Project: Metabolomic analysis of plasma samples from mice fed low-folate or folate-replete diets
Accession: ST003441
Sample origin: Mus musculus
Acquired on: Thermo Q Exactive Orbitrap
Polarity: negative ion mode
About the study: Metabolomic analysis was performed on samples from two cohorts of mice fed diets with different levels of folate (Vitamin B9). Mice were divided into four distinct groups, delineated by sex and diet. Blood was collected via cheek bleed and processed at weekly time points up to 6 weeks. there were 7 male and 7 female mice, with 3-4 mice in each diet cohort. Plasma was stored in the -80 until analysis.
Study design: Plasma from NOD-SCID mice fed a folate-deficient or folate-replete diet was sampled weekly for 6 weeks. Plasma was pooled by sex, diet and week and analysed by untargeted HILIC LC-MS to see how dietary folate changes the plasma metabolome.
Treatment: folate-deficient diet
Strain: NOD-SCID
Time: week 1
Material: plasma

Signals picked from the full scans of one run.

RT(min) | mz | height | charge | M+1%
17.62 | 350.871 | 9.0e4 | - | -
17.62 | 328.880 | 5.9e4 | - | -
17.62 | 224.916 | 4.8e4 | - | -
17.62 | 417.977 | 3.8e4 | - | -
17.62 | 312.902 | 3.7e4 | - | -
17.62 | 483.948 | 3.4e4 | - | -
17.62 | 264.909 | 3.4e4 | - | -
17.64 | 416.843 | 7.8e4 | - | -
17.64 | 434.857 | 5.3e4 | - | -
17.64 | 394.852 | 4.8e4 | - | -
17.64 | 482.826 | 3.5e4 | - | -
17.66 | 169.099 | 9.2e4 | - | -
17.66 | 456.836 | 6.1e4 | - | -
17.66 | 344.878 | 5.6e4 | - | -
17.66 | 540.821 | 5.0e4 | - | -
17.66 | 408.856 | 4.9e4 | - | -
17.66 | 291.896 | 4.8e4 | - | -
17.66 | 351.891 | 4.7e4 | - | -
17.66 | 364.874 | 3.8e4 | - | -
17.66 | 373.886 | 3.8e4 | - | -
17.66 | 336.890 | 3.6e4 | - | -
17.66 | 356.886 | 3.6e4 | - | -
17.66 | 474.849 | 3.5e4 | - | -
17.66 | 628.774 | 3.4e4 | - | -
17.66 | 352.895 | 3.3e4 | - | -
17.68 | 384.877 | 1.2e5 | - | -
17.68 | 640.783 | 4.3e4 | - | -
17.68 | 397.860 | 4.1e4 | - | -
17.68 | 646.789 | 3.9e4 | - | -
17.68 | 450.843 | 3.8e4 | - | -
17.68 | 409.868 | 3.7e4 | - | -
17.68 | 311.892 | 3.6e4 | - | -
17.70 | 841.724 | 6.4e4 | - | -
17.70 | 417.863 | 5.9e4 | - | -
17.70 | 515.832 | 3.5e4 | - | -
17.72 | 123.902 | 4.1e5 | - | -
17.72 | 125.900 | 1.6e5 | - | -
17.72 | 127.898 | 6.3e4 | - | -
17.72 | 788.741 | 5.1e4 | - | -
17.72 | 800.732 | 3.4e4 | - | -
